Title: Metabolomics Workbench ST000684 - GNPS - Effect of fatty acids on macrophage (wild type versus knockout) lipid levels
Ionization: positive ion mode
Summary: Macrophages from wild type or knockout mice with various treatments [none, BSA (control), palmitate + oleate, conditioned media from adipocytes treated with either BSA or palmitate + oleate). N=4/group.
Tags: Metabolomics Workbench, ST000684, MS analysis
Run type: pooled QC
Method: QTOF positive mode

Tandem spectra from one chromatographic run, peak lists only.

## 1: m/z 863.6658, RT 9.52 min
strong (>30%): 69.046 550.504 564.481 578.499 578.533 589.478 590.487 591.501 846.707 846.751

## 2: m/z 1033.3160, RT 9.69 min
strong (>30%): 478.243 850.798 938.550 974.803 984.741 984.754 1000.782 1000.836
medium (5-30%): 984.775 998.645

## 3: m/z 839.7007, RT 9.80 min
strong (>30%): 654.558 762.512 774.544 792.562
medium (5-30%): 537.526 551.504 552.507 583.506 653.550 655.575

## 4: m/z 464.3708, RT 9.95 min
strong (>30%): 74.097 464.376
weak (<5%): 85.044 88.113 193.124 301.133 417.314 418.895 447.113 447.270

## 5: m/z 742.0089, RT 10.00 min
strong (>30%): 742.009
medium (5-30%): 577.853 659.936
weak (<5%): 341.305 576.844 627.540 658.941 706.670 707.524 739.661

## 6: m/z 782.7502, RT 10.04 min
strong (>30%): 509.488 523.469 537.513 782.748
weak (<5%): 184.072 508.496 522.444 524.470 599.493 723.502

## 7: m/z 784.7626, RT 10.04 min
strong (>30%): 495.440 511.495 539.522 567.556
medium (5-30%): 496.433 524.478 525.482 550.494 599.512
weak (<5%): 522.465

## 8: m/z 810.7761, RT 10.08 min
strong (>30%): 810.771
medium (5-30%): 521.456 537.509 539.525 565.539 567.559
weak (<5%): 511.496 522.465 523.469 593.571

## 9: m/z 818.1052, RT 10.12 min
strong (>30%): 184.075 545.457 547.472 551.490 551.515 575.515 633.558 633.578 760.592 800.780

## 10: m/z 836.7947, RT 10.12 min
strong (>30%): 565.540 836.786
medium (5-30%): 547.469 549.485 563.525
weak (<5%): 537.504 539.523 591.560 593.572 651.539

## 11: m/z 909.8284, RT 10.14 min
strong (>30%): 563.502 564.506 851.710
medium (5-30%): 311.236 610.493 624.507 636.504 650.521 827.703 892.750

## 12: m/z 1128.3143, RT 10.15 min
strong (>30%): 1128.317
medium (5-30%): 355.070 429.089
weak (<5%): 221.084 281.051 295.104 341.019 369.119 503.107 1111.284
